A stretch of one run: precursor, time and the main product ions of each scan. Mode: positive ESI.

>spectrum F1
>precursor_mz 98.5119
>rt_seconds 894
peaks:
77.0039/19
77.9982/21
86.0077/67
87.0041/835
88.0055/11
90.9481/52
95.0111/48
96.0091/999
96.0839/10
97.0094/16

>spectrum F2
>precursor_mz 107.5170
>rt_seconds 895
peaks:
86.0059/999
87.0035/377
87.1057/55
93.0214/147
95.0123/519
96.0132/135
98.0098/186
102.0244/99
104.0202/155

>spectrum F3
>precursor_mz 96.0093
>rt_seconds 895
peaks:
77.9961/48
85.0060/93
86.0077/238
87.0033/754
90.9484/74
93.0157/115
96.0088/999

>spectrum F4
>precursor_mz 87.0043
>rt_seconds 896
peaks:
77.9988/999
87.0023/999

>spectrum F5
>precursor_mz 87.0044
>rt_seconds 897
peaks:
77.9973/77
79.0175/31
84.9551/22
87.0051/999

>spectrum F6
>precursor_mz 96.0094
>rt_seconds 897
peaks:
74.9392/55
77.9973/61
82.9965/55
86.0051/296
87.0041/999
88.0040/39
88.9518/62
90.9458/187
96.0092/909

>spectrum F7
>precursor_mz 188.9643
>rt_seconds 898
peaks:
105.9343/213
114.9707/275
118.9417/288
119.9507/155
123.9465/213
135.9445/220
136.9516/479
141.9569/213
145.9293/126
146.9562/123
153.9546/217
154.9599/171
163.9392/999
181.9489/802

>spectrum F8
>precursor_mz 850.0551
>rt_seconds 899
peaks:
254.9672/64
299.9283/69
359.9480/54
451.9597/80
460.9886/54
523.9526/72
543.9506/118
543.9827/89
563.9607/162
655.9792/141
675.9824/157
807.9991/990
809.0004/177
850.0450/999

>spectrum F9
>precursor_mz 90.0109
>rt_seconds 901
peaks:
74.9238/36
74.9348/28
77.0039/43
77.9988/75
86.0085/66
86.9845/41
87.0047/999
88.0044/69
88.0212/118

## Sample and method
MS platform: maXis
This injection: run type: blank
Project: CalTech murine model autism study
